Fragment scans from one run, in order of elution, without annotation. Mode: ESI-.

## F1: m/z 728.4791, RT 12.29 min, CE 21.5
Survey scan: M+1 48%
vs [>50%]: 158.975
s [20-50%]: 115.919
m [5-20%]: 269.249; 100.932; 682.529
w [<5%]: 80.949; 89.023; 550.482; 279.233

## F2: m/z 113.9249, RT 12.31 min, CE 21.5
vs [>50%]: 113.925
s [20-50%]: 68.994; 69.998
m [5-20%]: 97.930
w [<5%]: 57.033

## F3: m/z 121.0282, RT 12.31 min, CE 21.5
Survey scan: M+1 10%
vs [>50%]: 121.028
w [<5%]: 94.028; 51.980

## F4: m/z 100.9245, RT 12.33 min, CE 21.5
vs [>50%]: 100.925
w [<5%]: 70.988; 83.929; 70.993

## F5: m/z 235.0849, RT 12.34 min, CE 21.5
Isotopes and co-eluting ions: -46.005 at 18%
vs [>50%]: 145.016; 146.959
s [20-50%]: 102.932; 90.932; 178.040; 173.011; 106.927; 176.025
m [5-20%]: 103.919; 95.019; 128.985; 221.862; 126.116

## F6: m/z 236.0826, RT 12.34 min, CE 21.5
vs [>50%]: 178.040; 176.025
s [20-50%]: 174.009; 103.919; 91.930
m [5-20%]: 236.083; 145.930; 135.992; 156.170

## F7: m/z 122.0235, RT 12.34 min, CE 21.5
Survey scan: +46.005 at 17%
vs [>50%]: 122.024
s [20-50%]: 94.028
m [5-20%]: 95.069; 102.096

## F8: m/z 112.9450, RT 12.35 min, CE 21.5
vs [>50%]: 68.994

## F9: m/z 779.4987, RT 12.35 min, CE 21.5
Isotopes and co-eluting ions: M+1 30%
vs [>50%]: 779.508
m [5-20%]: 269.248
w [<5%]: 509.275; 500.514; 502.417; 748.291; 631.606; 140.963; 234.260; 623.541; 465.826; 312.901; 241.910; 277.216

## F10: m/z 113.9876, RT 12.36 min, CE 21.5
vs [>50%]: 68.994; 69.998
s [20-50%]: 97.930
m [5-20%]: 113.988

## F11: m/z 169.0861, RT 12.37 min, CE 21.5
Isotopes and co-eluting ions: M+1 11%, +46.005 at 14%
vs [>50%]: 125.096
s [20-50%]: 169.086
m [5-20%]: 125.060; 97.064
w [<5%]: 59.028; 160.856; 53.041

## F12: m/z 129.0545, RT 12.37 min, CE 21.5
vs [>50%]: 68.963
m [5-20%]: 99.924; 85.028; 129.054
w [<5%]: 89.080; 63.019

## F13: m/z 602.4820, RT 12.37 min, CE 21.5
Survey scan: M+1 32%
vs [>50%]: 602.483
m [5-20%]: 66.944
w [<5%]: 270.316; 208.981; 243.742

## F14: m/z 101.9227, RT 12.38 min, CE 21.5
vs [>50%]: 99.924; 101.923

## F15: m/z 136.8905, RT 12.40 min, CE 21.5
vs [>50%]: 136.891
s [20-50%]: 93.033
w [<5%]: 71.100; 50.065

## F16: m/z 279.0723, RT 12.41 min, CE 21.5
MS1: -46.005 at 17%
vs [>50%]: 70.667; 129.018
s [20-50%]: 173.009

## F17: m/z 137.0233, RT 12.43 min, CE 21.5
vs [>50%]: 137.023; 93.033
s [20-50%]: 108.020
m [5-20%]: 97.003

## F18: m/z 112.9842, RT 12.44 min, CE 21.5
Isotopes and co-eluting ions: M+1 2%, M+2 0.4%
vs [>50%]: 68.994
m [5-20%]: 112.984

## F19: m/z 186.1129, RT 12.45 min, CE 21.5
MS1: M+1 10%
vs [>50%]: 186.113; 125.096
m [5-20%]: 158.892; 142.897
w [<5%]: 126.099; 131.836; 158.881; 72.954; 104.055

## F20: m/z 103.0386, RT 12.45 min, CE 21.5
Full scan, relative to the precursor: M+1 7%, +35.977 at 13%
vs [>50%]: 57.033
s [20-50%]: 103.039; 100.924; 59.049
m [5-20%]: 99.924

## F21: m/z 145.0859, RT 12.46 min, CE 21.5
vs [>50%]: 115.919
s [20-50%]: 100.932
m [5-20%]: 116.920; 83.049; 101.059
w [<5%]: 101.932; 145.086; 99.924; 116.927; 99.080

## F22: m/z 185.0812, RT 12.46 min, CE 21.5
vs [>50%]: 156.894; 140.899; 141.091; 185.082
s [20-50%]: 125.096
m [5-20%]: 140.004; 94.960; 59.063

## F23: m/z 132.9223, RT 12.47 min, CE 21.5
vs [>50%]: 115.919
s [20-50%]: 132.922
m [5-20%]: 100.932
w [<5%]: 116.920

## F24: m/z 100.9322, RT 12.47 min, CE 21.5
vs [>50%]: 100.932
w [<5%]: 86.034

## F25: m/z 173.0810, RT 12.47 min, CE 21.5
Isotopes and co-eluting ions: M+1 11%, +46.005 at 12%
vs [>50%]: 173.081; 111.080
m [5-20%]: 116.927
w [<5%]: 99.925; 59.012; 129.091; 115.919; 80.021

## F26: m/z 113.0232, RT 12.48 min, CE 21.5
vs [>50%]: 68.994

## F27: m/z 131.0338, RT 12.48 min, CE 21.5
vs [>50%]: 113.925; 87.044
s [20-50%]: 131.034; 85.064; 99.924
m [5-20%]: 98.938

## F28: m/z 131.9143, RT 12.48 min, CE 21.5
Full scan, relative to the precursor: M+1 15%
vs [>50%]: 115.919
m [5-20%]: 70.431; 100.932
w [<5%]: 99.925

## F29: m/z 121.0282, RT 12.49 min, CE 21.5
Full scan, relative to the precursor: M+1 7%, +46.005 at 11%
vs [>50%]: 121.028
w [<5%]: 94.028; 65.012; 56.948; 66.892; 111.150

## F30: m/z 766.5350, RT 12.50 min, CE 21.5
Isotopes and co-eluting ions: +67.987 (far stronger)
vs [>50%]: 279.233
s [20-50%]: 766.539
m [5-20%]: 504.310

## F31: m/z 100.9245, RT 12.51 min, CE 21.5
vs [>50%]: 100.925
m [5-20%]: 71.020
w [<5%]: 79.889; 70.997; 62.965

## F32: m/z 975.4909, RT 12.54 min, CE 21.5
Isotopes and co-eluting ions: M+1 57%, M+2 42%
vs [>50%]: 149.936; 193.926
s [20-50%]: 146.923; 192.928; 147.920
m [5-20%]: 90.932; 91.930
w [<5%]: 148.938; 103.930; 531.053; 781.713; 635.980; 105.947; 743.146; 555.732; 177.183; 313.225; 100.046

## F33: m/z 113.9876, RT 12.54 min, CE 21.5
vs [>50%]: 68.994; 69.998
s [20-50%]: 97.930
m [5-20%]: 113.988

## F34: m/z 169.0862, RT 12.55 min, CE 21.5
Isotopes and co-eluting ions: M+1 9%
vs [>50%]: 125.096
s [20-50%]: 169.086
m [5-20%]: 97.064; 125.060; 123.080

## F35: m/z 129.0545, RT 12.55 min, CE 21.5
vs [>50%]: 85.028; 129.054
s [20-50%]: 90.046; 101.023; 55.976; 56.030

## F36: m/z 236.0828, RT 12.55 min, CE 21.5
vs [>50%]: 178.040; 176.025
s [20-50%]: 174.009; 103.919
m [5-20%]: 236.083; 116.986; 55.076

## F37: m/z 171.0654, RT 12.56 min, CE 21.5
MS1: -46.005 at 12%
vs [>50%]: 127.075
s [20-50%]: 171.066; 127.112
m [5-20%]: 109.064

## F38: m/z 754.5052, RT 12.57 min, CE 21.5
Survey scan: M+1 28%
vs [>50%]: 754.507; 277.217
m [5-20%]: 269.249; 662.755; 547.707; 289.275; 162.117; 249.228; 53.004

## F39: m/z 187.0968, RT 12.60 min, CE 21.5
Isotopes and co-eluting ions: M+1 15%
vs [>50%]: 187.097
s [20-50%]: 125.096
m [5-20%]: 159.893; 158.892; 143.898; 142.897
w [<5%]: 126.099; 143.070; 143.050; 75.032

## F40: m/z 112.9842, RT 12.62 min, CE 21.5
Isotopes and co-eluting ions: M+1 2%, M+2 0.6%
vs [>50%]: 68.994
m [5-20%]: 112.984

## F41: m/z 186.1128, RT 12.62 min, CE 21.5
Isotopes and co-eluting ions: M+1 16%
vs [>50%]: 186.113; 125.096
m [5-20%]: 158.892; 142.897
w [<5%]: 69.028; 51.045

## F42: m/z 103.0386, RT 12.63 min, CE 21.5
vs [>50%]: 57.033
s [20-50%]: 103.039; 59.049
m [5-20%]: 63.094

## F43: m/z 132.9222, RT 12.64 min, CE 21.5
vs [>50%]: 115.919
m [5-20%]: 132.922; 100.932
w [<5%]: 116.920

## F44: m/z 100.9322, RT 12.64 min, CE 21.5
vs [>50%]: 100.932
m [5-20%]: 70.406
w [<5%]: 85.515

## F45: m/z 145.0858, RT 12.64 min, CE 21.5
vs [>50%]: 115.919
s [20-50%]: 100.932
m [5-20%]: 101.059; 83.049; 116.919; 145.086
w [<5%]: 116.927; 99.080; 101.932; 99.924

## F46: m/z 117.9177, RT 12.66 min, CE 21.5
vs [>50%]: 99.924
s [20-50%]: 117.918
m [5-20%]: 100.925
w [<5%]: 101.923

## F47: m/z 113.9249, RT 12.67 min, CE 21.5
vs [>50%]: 113.925
s [20-50%]: 68.994; 69.998
m [5-20%]: 97.930
w [<5%]: 51.028

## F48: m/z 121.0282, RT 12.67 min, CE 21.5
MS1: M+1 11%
vs [>50%]: 121.028
m [5-20%]: 70.898; 70.902; 94.028
w [<5%]: 80.933; 58.019

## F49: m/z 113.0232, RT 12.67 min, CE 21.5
vs [>50%]: 68.994

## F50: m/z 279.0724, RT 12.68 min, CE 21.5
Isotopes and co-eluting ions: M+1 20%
vs [>50%]: 129.018
s [20-50%]: 74.907; 268.998; 68.925; 66.064

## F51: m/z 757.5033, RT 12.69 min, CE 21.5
vs [>50%]: 757.503; 277.217
s [20-50%]: 269.249
m [5-20%]: 152.995; 671.468; 405.242
w [<5%]: 210.029; 83.002; 277.244

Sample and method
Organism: Solanum lycopersicum
MS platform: Thermo Q Exactive Plus Orbitrap
Preparation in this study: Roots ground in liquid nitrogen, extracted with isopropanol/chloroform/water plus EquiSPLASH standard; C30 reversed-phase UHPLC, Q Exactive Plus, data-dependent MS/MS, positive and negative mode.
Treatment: hypoxia (48 h waterlogging)
Material: roots
Strain: Moneymaker
Method: C30 reversed phase, negative mode
Extract: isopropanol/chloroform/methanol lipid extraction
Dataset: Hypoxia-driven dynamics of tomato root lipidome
